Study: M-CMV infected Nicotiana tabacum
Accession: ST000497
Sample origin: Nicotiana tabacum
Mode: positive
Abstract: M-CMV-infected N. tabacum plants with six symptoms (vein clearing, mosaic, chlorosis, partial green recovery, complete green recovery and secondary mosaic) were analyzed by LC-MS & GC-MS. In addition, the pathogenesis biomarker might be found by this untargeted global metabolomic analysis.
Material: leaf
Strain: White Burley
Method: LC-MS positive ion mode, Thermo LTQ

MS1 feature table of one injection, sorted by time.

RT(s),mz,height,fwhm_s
159,407.3,1.2e4,2
160,381.3,2.5e4,2
160,352.2,2.5e4,2
160,443.1,1.8e4,2
160,575.2,1.7e4,2
160,458.3,1.6e4,4
160,590.1,1.5e4,2
160,374.3,1.3e4,4
160,508.3,1.2e4,3
160,577.3,1.1e4,3
160,591.1,3.5e4,2
160,628.3,2.9e4,3
160,448.0,2.9e4,2
160,597.1,2.5e4,2
160,385.6,2.1e4,3
160,215.2,1.4e4,5
160,611.1,1.2e4,3
160,257.2,1.1e4,4
160,480.3,1.0e4,4
160,216.2,3.9e4,2
160,453.3,3.9e4,2
160,622.2,3.9e4,1
160,258.0,3.6e4,2
160,82.8,3.2e4,4
160,110.1,3.1e4,2
160,413.3,2.5e4,2
160,389.4,2.4e4,3
160,609.2,2.3e4,3
160,306.1,1.5e4,7
160,230.2,1.5e4,2
160,620.8,1.4e4,1
160,438.6,1.4e4,4
160,608.0,1.4e4,2
160,433.2,1.2e4,4
160,459.1,1.1e4,4
160,366.2,1.1e4,4
161,183.2,3.8e4,5
161,499.1,3.6e4,2
161,333.2,3.4e4,3
161,596.4,2.5e4,3
161,422.2,2.1e4,3
161,423.3,1.9e4,4
161,316.2,1.9e4,4
161,318.2,1.6e4,5
161,578.3,1.6e4,8
161,245.1,1.6e4,3
161,833.4,1.3e4,4
161,467.5,1.1e4,4
161,594.1,1.1e4,3
161,548.3,1.1e4,2
161,469.3,2.1e4,2
161,464.2,1.3e4,2
161,357.5,5.6e4,2
161,347.3,5.6e4,2
161,150.1,3.7e4,8
161,536.2,3.1e4,2
161,713.6,2.0e4,2
161,302.1,1.9e4,2
161,271.4,1.3e4,3
161,346.5,1.2e4,3
162,334.2,2.0e4,2
162,336.2,1.1e4,2
162,702.3,2.0e4,2
162,191.2,1.3e4,4
162,707.5,1.2e4,2
163,452.2,1.2e4,7
163,327.3,1.2e4,3
163,303.5,2.8e4,3
163,457.4,2.5e4,2
163,165.0,1.7e4,5
163,129.1,1.6e4,5
163,288.1,1.4e4,4
163,838.6,1.2e4,2
163,428.2,1.0e4,7
164,320.8,2.4e4,6
164,465.4,2.1e4,2
164,162.1,1.6e4,3
164,158.2,1.5e4,5
164,460.3,1.1e4,2
164,195.2,2.6e4,3
164,321.2,2.1e4,5
164,378.4,2.0e4,3
164,414.2,1.8e4,2
164,541.1,1.3e4,2
164,125.1,1.1e4,5
165,377.3,3.0e4,2
165,116.0,2.7e4,6
165,427.5,2.2e4,6
165,210.1,1.7e4,4
165,85.0,1.6e4,5
165,401.2,1.4e4,14
165,716.3,1.3e4,1
165,358.3,1.2e4,3
165,138.1,1.1e4,5
165,468.3,1.8e4,3
165,326.2,1.2e4,4
165,441.3,3.3e4,2
165,490.3,2.2e4,2
165,640.7,2.0e4,5
165,445.4,1.6e4,4
